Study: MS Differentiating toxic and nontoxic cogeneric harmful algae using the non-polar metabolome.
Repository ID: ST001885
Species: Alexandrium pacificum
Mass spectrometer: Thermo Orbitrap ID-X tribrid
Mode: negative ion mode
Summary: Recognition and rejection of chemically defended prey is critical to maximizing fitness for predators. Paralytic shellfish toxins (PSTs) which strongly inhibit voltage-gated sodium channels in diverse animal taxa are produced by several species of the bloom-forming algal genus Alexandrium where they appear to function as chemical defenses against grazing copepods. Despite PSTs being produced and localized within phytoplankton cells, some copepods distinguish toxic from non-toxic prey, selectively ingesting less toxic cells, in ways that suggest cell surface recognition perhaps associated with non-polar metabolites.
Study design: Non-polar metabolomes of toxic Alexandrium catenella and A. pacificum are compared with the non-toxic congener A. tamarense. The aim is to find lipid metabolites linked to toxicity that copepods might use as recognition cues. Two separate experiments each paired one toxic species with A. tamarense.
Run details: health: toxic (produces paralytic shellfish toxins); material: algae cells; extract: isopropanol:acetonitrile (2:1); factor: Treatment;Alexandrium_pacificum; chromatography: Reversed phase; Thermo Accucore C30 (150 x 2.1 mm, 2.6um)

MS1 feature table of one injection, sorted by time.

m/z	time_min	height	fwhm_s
788.975	1.70	3.0e5	5
398.299	1.70	2.6e5	7
397.238	1.70	2.6e5	6
433.281	1.70	2.4e5	7
464.256	1.70	2.2e5	5
397.227	1.70	2.1e5	7
415.270	1.70	1.9e5	6
571.385	1.70	1.9e5	9
411.254	1.70	1.6e5	6
413.270	1.70	1.5e5	3
427.307	1.71	4.0e5	26
425.291	1.71	3.2e5	39
771.381	1.71	2.5e5	6
569.369	1.71	2.2e5	18
546.345	1.72	8.0e5	6
674.352	1.72	6.1e5	8
365.269	1.72	4.9e5	6
1144.680	1.72	3.8e5	6
1729.100	1.72	1.6e5	4
397.296	1.73	8.6e5	8
886.551	1.73	8.2e5	6
423.312	1.73	5.1e5	17
327.254	1.73	5.0e5	6
371.280	1.73	4.0e5	8
365.248	1.73	3.6e5	6
479.339	1.73	2.2e5	8
441.253	1.73	1.6e5	8
537.308	1.73	1.6e5	5
455.338	1.73	3.9e5	9
439.307	1.73	3.9e5	9
513.344	1.73	2.6e5	25
393.228	1.73	2.5e5	7
465.323	1.73	2.1e5	7
555.353	1.73	1.7e5	20
509.349	1.74	2.8e5	14
573.283	1.74	2.6e5	4
357.207	1.74	1.7e5	6
471.333	1.74	1.6e5	14
863.499	1.74	1.6e5	4
458.321	1.74	1.5e5	2
703.438	1.75	9.5e5	5
441.323	1.75	8.0e5	18
446.245	1.75	5.4e5	6
451.307	1.75	1.6e5	12
577.301	1.76	9.0e5	6
385.296	1.76	8.2e5	10
339.254	1.76	7.3e5	10
673.414	1.76	4.3e5	3
159.975	1.76	3.3e5	3
702.442	1.76	2.9e5	4
447.148	1.76	2.5e5	3
447.221	1.76	2.2e5	5
424.315	1.76	1.7e5	12
521.349	1.76	1.6e5	2
381.243	1.76	1.6e5	6
515.360	1.76	1.6e5	14
639.411	1.76	1.5e5	23
383.199	1.76	1.4e5	5
653.301	1.77	3.9e5	9
250.145	1.77	3.5e5	5
457.318	1.77	3.5e5	11
481.227	1.77	2.6e5	5
421.220	1.77	2.3e5	7
504.147	1.78	2.1e5	5
707.378	1.78	1.9e5	4
200.859	1.80	2.5e5	5
415.249	1.80	1.9e5	7
520.350	1.81	9.7e5	5
353.215	1.81	5.5e5	6
481.258	1.81	3.2e5	7
311.259	1.81	3.1e5	5
170.833	1.81	2.8e5	4
386.299	1.81	2.0e5	9
172.830	1.81	1.8e5	3
654.305	1.81	1.6e5	8
691.349	1.82	4.0e5	10
470.358	1.82	2.9e5	7
611.356	1.82	2.6e5	5
168.836	1.82	1.8e5	4
611.379	1.82	1.7e5	18
499.269	1.82	1.7e5	4
637.395	1.82	1.5e5	11
1565.963	1.82	1.4e5	34
449.236	1.83	2.9e5	6
411.312	1.84	9.8e5	22
353.215	1.84	8.4e5	3
608.380	1.84	6.4e5	4
423.236	1.84	5.9e5	4
443.338	1.84	5.3e5	8
506.162	1.84	3.5e5	4
539.360	1.84	2.9e5	23
647.185	1.84	2.9e5	5
383.259	1.84	2.8e5	4
349.205	1.84	2.1e5	2
525.344	1.84	2.1e5	14
523.180	1.84	1.9e5	4
156.981	1.84	1.9e5	10
313.275	1.84	1.8e5	5
495.274	1.84	1.8e5	7
422.240	1.84	1.8e5	4
641.336	1.84	1.6e5	11
507.274	1.85	8.7e5	4
706.474	1.85	8.4e5	4
159.975	1.85	6.7e5	6
341.269	1.85	5.3e5	7
497.349	1.85	5.1e5	19
399.312	1.85	5.0e5	6
483.333	1.85	5.0e5	14
523.365	1.85	3.6e5	16
257.213	1.85	3.5e5	7
764.396	1.85	3.4e5	3
541.376	1.85	3.3e5	25
379.285	1.85	3.3e5	8
497.232	1.85	3.3e5	18
909.450	1.85	2.8e5	6
429.322	1.85	2.7e5	12
469.318	1.85	2.6e5	17
397.169	1.85	2.6e5	4
403.195	1.85	2.0e5	3
482.358	1.85	1.9e5	4
557.369	1.85	1.9e5	15
299.099	1.85	1.9e5	10
859.449	1.85	1.8e5	14
712.947	1.85	9.4e5	8
313.239	1.85	5.2e5	6
437.328	1.85	4.8e5	24
453.323	1.85	4.1e5	6
485.283	1.85	3.9e5	4
527.360	1.85	3.8e5	11
553.376	1.85	3.4e5	15
533.209	1.85	2.5e5	4
371.316	1.85	2.2e5	6
733.394	1.85	1.7e5	3
637.372	1.85	1.6e5	7
449.164	1.86	8.9e5	4
418.263	1.86	8.6e5	4
385.215	1.86	3.7e5	4
537.381	1.86	2.8e5	7
173.436	1.86	2.0e5	7
784.994	1.86	1.9e5	5
519.274	1.86	1.9e5	4
525.177	1.86	1.8e5	4
1465.970	1.86	1.8e5	25
444.342	1.86	1.7e5	9
535.206	1.86	1.7e5	4
160.974	1.86	1.5e5	8
689.446	1.86	1.5e5	4
625.395	1.86	1.5e5	15
366.241	1.86	1.5e5	2
701.210	1.87	4.0e5	5
395.244	1.87	3.7e5	6
861.434	1.87	3.3e5	5
474.344	1.87	3.1e5	5
583.385	1.87	2.3e5	8
524.337	1.87	2.3e5	6
395.153	1.88	4.2e5	5
303.200	1.88	2.2e5	7
458.236	1.88	2.2e5	6
308.198	1.88	1.5e5	4
869.548	1.90	6.8e5	7
457.354	1.90	2.1e5	15
477.126	1.91	3.8e5	4
491.194	1.91	2.2e5	4
919.414	1.91	2.0e5	4
259.002	1.91	1.5e5	22
823.543	1.92	6.2e5	6
427.286	1.92	3.3e5	4
672.185	1.92	2.9e5	6
580.362	1.92	1.9e5	5
717.408	1.92	1.6e5	4
537.184	1.92	1.5e5	3
353.269	1.93	8.7e5	12
483.274	1.93	6.7e5	6
581.300	1.93	1.8e5	6
737.172	1.93	1.5e5	4
307.195	1.94	6.9e5	7
367.231	1.94	3.8e5	3
170.833	1.94	1.8e5	3
383.223	1.95	2.5e5	5
381.247	1.95	1.9e5	3
525.254	1.95	1.5e5	6
897.372	1.96	8.2e5	3
536.345	1.96	7.7e5	5
716.393	1.96	4.0e5	8
417.211	1.96	3.2e5	7
484.277	1.96	1.7e5	7
559.327	1.97	5.4e5	10
1158.552	1.97	3.9e5	3
264.161	1.97	2.4e5	6
543.334	1.97	2.1e5	18
355.019	1.97	2.0e5	15
466.274	1.97	1.7e5	3
543.391	1.97	1.5e5	10
449.328	1.97	1.5e5	6
828.567	1.97	4.2e5	3
762.553	1.97	3.6e5	3
588.375	1.97	3.0e5	5
229.196	1.97	2.7e5	4
585.400	1.97	2.3e5	4
851.447	1.97	1.7e5	5
602.352	1.98	8.1e5	7
544.290	1.98	2.3e5	4
495.334	1.99	3.2e5	6
430.297	1.99	3.0e5	4
452.347	1.99	2.6e5	8
525.341	1.99	2.4e5	6
823.443	1.99	1.6e5	6
393.301	1.99	1.5e5	8
699.381	2.00	3.5e5	5
369.243	2.00	2.2e5	4
449.252	2.00	2.1e5	5
649.447	2.00	1.6e5	3
961.076	2.00	1.5e5	3
461.364	2.00	1.5e5	4
337.275	2.00	1.4e5	3
1513.099	2.01	8.9e5	3
759.501	2.01	5.0e5	3
429.286	2.01	4.5e5	6
526.335	2.01	3.3e5	5
1654.089	2.01	2.7e5	4
603.355	2.01	2.5e5	7
1091.720	2.01	1.9e5	6
1164.721	2.02	1.0e6	5
524.337	2.02	9.4e5	6
709.384	2.02	5.1e5	8
271.228	2.02	5.1e5	6
421.260	2.02	3.8e5	5
758.505	2.02	1.7e5	3
381.231	2.03	4.0e5	4
629.348	2.03	2.6e5	6
1083.754	2.03	2.3e5	3
613.395	2.03	1.6e5	13
350.254	2.03	1.6e5	3
734.505	2.03	1.6e5	2
580.429	2.03	1.5e5	3
735.501	2.04	6.6e5	3
537.308	2.04	1.6e5	3
333.220	2.05	5.9e5	4
512.301	2.05	3.1e5	3
583.327	2.05	2.3e5	4
641.427	2.05	1.8e5	17
285.244	2.05	1.7e5	4
451.271	2.05	1.6e5	4
391.270	2.05	1.5e5	3
469.354	2.06	9.0e5	13
481.354	2.06	8.4e5	14
349.251	2.06	7.1e5	4
499.365	2.06	5.8e5	10
580.339	2.06	5.7e5	2
467.338	2.06	5.7e5	31
507.370	2.06	4.5e5	14
555.390	2.06	4.1e5	15
510.389	2.06	3.2e5	14
468.342	2.06	3.1e5	8
598.440	2.06	2.7e5	10
413.291	2.06	2.0e5	8
512.369	2.06	1.9e5	13
627.411	2.06	1.7e5	12
425.252	2.06	1.7e5	4
781.511	2.06	1.6e5	5
510.285	2.06	1.5e5	3
549.381	2.06	1.5e5	7
451.251	2.06	1.4e5	2
413.327	2.07	8.5e5	10
560.380	2.07	7.2e5	4
428.302	2.07	4.1e5	3
789.331	2.07	2.9e5	3
397.260	2.07	2.7e5	4
887.482	2.07	1.8e5	6
387.231	2.07	1.8e5	3
425.258	2.08	8.4e5	4
407.317	2.08	5.5e5	6
451.180	2.08	4.0e5	3
386.197	2.08	2.5e5	3
725.396	2.08	2.5e5	4
339.254	2.08	2.4e5	4
557.405	2.08	2.4e5	10
734.185	2.08	1.5e5	2
383.328	2.08	9.4e5	4
275.202	2.08	5.8e5	4
661.486	2.08	4.9e5	3
418.273	2.08	4.0e5	3
676.415	2.08	3.7e5	7
409.227	2.08	3.6e5	3
419.295	2.08	2.4e5	2
341.306	2.08	2.0e5	7
579.390	2.08	1.9e5	10
376.127	2.08	1.8e5	3
773.415	2.08	1.8e5	7
562.359	2.08	1.5e5	4
405.017	2.08	1.5e5	5
538.316	2.09	8.7e5	5
469.285	2.09	6.2e5	4
790.511	2.09	5.9e5	3
381.247	2.09	5.3e5	8
670.417	2.09	4.7e5	4
915.383	2.09	2.7e5	2
665.325	2.09	2.4e5	4
375.236	2.09	2.1e5	2
231.932	2.09	1.5e5	5
159.975	2.10	8.9e5	6
699.195	2.10	6.6e5	6
489.278	2.10	5.6e5	4
401.254	2.10	4.4e5	4
513.311	2.10	4.1e5	4
156.981	2.10	3.6e5	5
349.236	2.10	3.5e5	2
540.400	2.10	3.1e5	12
363.221	2.10	2.7e5	3
523.259	2.10	2.2e5	3
582.409	2.10	2.0e5	12
377.237	2.11	8.9e5	3
987.515	2.11	8.2e5	4
583.421	2.11	4.7e5	15
531.319	2.11	3.9e5	4
587.322	2.11	3.3e5	5
701.373	2.11	3.1e5	6
701.394	2.11	2.7e5	7
367.231	2.11	2.7e5	7
415.270	2.11	2.6e5	4
557.336	2.11	2.5e5	3
711.469	2.11	2.2e5	8
601.362	2.11	2.1e5	3
755.494	2.11	2.0e5	3
812.941	2.12	9.7e5	7
859.452	2.12	6.5e5	4
513.381	2.12	3.2e5	10
875.560	2.12	3.0e5	3
435.243	2.12	2.3e5	3
493.354	2.12	2.3e5	14
399.348	2.12	2.1e5	10
699.411	2.12	1.9e5	8
761.461	2.12	1.9e5	4
697.453	2.12	1.6e5	14
552.400	2.12	1.5e5	8
500.368	2.12	1.5e5	9
626.435	2.12	1.4e5	13
439.286	2.13	8.2e5	6
501.287	2.13	8.1e5	3
353.215	2.13	7.6e5	6
399.312	2.13	5.7e5	9
735.409	2.13	5.4e5	4
511.365	2.13	5.3e5	17
581.405	2.13	5.0e5	15
427.307	2.13	4.8e5	6
729.404	2.13	4.6e5	6
639.447	2.13	4.2e5	18
567.390	2.13	4.1e5	11
710.505	2.13	3.9e5	4
683.474	2.13	3.7e5	4
537.381	2.13	3.6e5	10
641.463	2.13	3.2e5	7
613.432	2.13	2.9e5	10
681.458	2.13	2.8e5	10
597.400	2.13	2.7e5	29
457.333	2.13	2.6e5	2
707.347	2.13	2.5e5	3
669.458	2.13	2.5e5	10
486.389	2.13	2.5e5	7
593.406	2.13	2.5e5	13
539.320	2.13	2.3e5	4
549.275	2.13	2.3e5	3
683.438	2.13	2.3e5	7
593.288	2.13	2.3e5	4
580.325	2.13	2.2e5	3
775.431	2.13	2.1e5	3
713.485	2.13	1.8e5	9
570.409	2.13	1.8e5	8
423.348	2.14	1.0e6	11
523.402	2.14	9.8e5	7
539.396	2.14	8.6e5	10
465.359	2.14	7.4e5	10
341.269	2.14	7.1e5	7
684.433	2.14	6.6e5	4
854.542	2.14	6.3e5	3
421.275	2.14	6.1e5	4
597.437	2.14	6.0e5	10
421.333	2.14	5.8e5	4
791.426	2.14	5.5e5	4
753.411	2.14	5.2e5	3
386.270	2.14	5.1e5	3
401.270	2.14	5.0e5	2
787.477	2.14	3.7e5	3
485.349	2.14	2.8e5	14
453.334	2.14	2.4e5	2
325.275	2.14	2.2e5	4
584.424	2.14	2.1e5	17
697.396	2.14	2.1e5	16
341.212	2.14	2.0e5	3
438.367	2.14	2.0e5	3
431.227	2.14	2.0e5	3
877.498	2.14	1.9e5	5
761.425	2.14	1.8e5	4
285.208	2.14	1.8e5	3
789.425	2.14	1.7e5	7
577.410	2.14	1.5e5	3
699.469	2.14	1.5e5	12
783.526	2.14	1.5e5	10
525.381	2.15	9.4e5	14
854.491	2.15	8.2e5	3
